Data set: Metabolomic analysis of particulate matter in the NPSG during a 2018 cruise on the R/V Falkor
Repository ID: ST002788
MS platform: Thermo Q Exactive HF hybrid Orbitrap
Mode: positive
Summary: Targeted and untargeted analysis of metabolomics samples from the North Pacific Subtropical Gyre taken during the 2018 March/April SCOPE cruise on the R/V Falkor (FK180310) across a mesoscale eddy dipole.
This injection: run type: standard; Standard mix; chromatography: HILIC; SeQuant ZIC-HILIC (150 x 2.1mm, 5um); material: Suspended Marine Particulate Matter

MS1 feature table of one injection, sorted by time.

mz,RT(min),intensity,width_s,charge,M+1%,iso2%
122.547,11.42,6.6e4,90,-,-,-
228.232,11.42,4.3e4,30,-,-,-
439.995,11.42,4.2e4,7,-,-,-
228.019,11.42,4.1e4,13,-,-,-
438.998,11.42,3.7e4,23,-,-,-
111.039,11.43,8.4e4,71,-,-,-
328.978,11.43,4.8e4,184,-,-,-
178.123,11.43,4.0e4,6,-,-,-
85.065,11.43,3.8e4,5,-,-,-
341.196,11.43,3.6e4,7,-,-,-
167.143,11.45,3.5e4,10,-,-,-
185.154,11.45,3.4e4,13,-,-,-
101.985,11.46,8.1e4,406,-,-,-
193.002,11.46,5.5e4,85,-,-,-
241.107,11.46,4.5e4,70,-,-,-
212.074,11.46,4.3e4,14,-,-,-
353.981,11.46,4.1e4,17,-,-,-
287.149,11.46,3.7e4,9,-,-,-
292.139,11.46,3.5e4,8,-,-,-
436.254,11.46,3.4e4,8,-,-,-
220.118,11.48,4.5e4,9,-,-,-
227.274,11.48,4.5e4,15,-,-,-
140.067,11.48,3.6e4,13,-,-,-
203.092,11.48,3.5e4,5,-,-,-
246.107,11.49,7.3e4,31,-,-,-
99.041,11.49,6.4e4,202,-,-,-
123.964,11.49,4.3e4,7,-,-,-
647.883,11.49,4.1e4,5,-,-,-
183.036,11.49,4.0e4,12,-,-,-
415.982,11.49,3.2e4,12,-,-,-
147.117,11.51,3.8e4,8,-,-,-
123.111,11.52,8.7e4,14,-,-,-
152.047,11.52,5.6e4,11,-,-,-
195.088,11.52,4.5e4,4,-,-,-
99.532,11.52,4.5e4,12,-,-,-
187.144,11.52,4.3e4,18,-,-,-
167.093,11.52,4.2e4,9,-,-,-
443.134,11.52,4.1e4,14,-,-,-
269.175,11.52,3.7e4,5,-,-,-
146.129,11.52,3.6e4,14,-,-,-
298.097,11.54,6.2e4,18,-,-,-
376.233,11.54,5.6e4,70,-,-,-
502.915,11.54,4.8e4,11,-,-,-
168.102,11.54,3.7e4,8,-,-,-
83.039,11.54,3.7e4,5,-,-,-
149.082,11.54,3.3e4,17,-,-,-
202.180,11.55,5.0e4,17,-,-,-
202.108,11.55,3.5e4,5,-,-,-
105.954,11.57,5.0e4,19,-,-,-
172.097,11.57,5.0e4,124,-,-,-
357.070,11.58,5.5e4,20,-,-,-
122.689,11.58,4.9e4,24,-,-,-
229.107,11.58,4.2e4,5,-,-,-
439.995,11.58,3.9e4,12,-,-,-
83.050,11.58,3.8e4,39,-,-,-
172.116,11.58,3.6e4,9,-,-,-
220.118,11.60,4.7e4,6,-,-,-
178.986,11.60,4.6e4,60,-,-,-
462.141,11.60,4.4e4,7,-,-,-
83.086,11.60,4.0e4,6,-,-,-
377.044,11.61,9.0e4,23,-,-,-
88.040,11.64,5.8e4,20,-,-,-
143.003,11.64,3.5e4,8,-,-,-
498.950,11.66,7.1e4,191,-,-,-
130.967,11.66,4.1e4,5,-,-,-
222.149,11.66,3.6e4,12,-,-,-
182.024,11.67,8.8e4,61,-,-,-
163.112,11.67,5.0e4,88,-,-,-
142.048,11.67,4.8e4,128,-,-,-
161.133,11.67,3.1e4,8,-,-,-
197.041,11.69,8.6e4,12,-,-,-
399.064,11.69,6.4e4,24,-,-,-
168.102,11.69,4.6e4,7,-,-,-
173.117,11.69,3.2e4,11,-,-,-
172.152,11.70,4.4e4,8,-,-,-
382.244,11.70,3.6e4,17,-,-,-
165.128,11.72,4.6e4,11,-,-,-
123.394,11.72,4.4e4,18,-,-,-
142.035,11.72,3.9e4,14,-,-,-
269.175,11.72,3.8e4,7,-,-,-
245.138,11.72,3.7e4,6,-,-,-
146.118,11.72,3.5e4,9,-,-,-
225.148,11.73,3.2e4,13,-,-,-
122.024,11.75,9.3e4,16,-,-,-
95.050,11.75,8.8e4,40,-,-,-
85.077,11.75,5.3e4,6,-,-,-
96.081,11.75,4.8e4,26,-,-,-
113.096,11.75,4.1e4,18,-,-,-
265.012,11.75,3.9e4,6,-,-,-
142.123,11.75,3.8e4,11,-,-,-
137.060,11.76,4.1e4,13,-,-,-
311.996,11.78,6.8e4,17,-,-,-
237.149,11.78,5.1e4,117,-,-,-
186.160,11.78,5.1e4,62,-,-,-
136.076,11.78,5.0e4,58,-,-,-
169.026,11.78,4.3e4,9,-,-,-
106.038,11.78,4.2e4,156,-,-,-
115.095,11.78,3.9e4,7,-,-,-
222.170,11.78,3.9e4,32,-,-,-
164.107,11.78,3.9e4,8,-,-,-
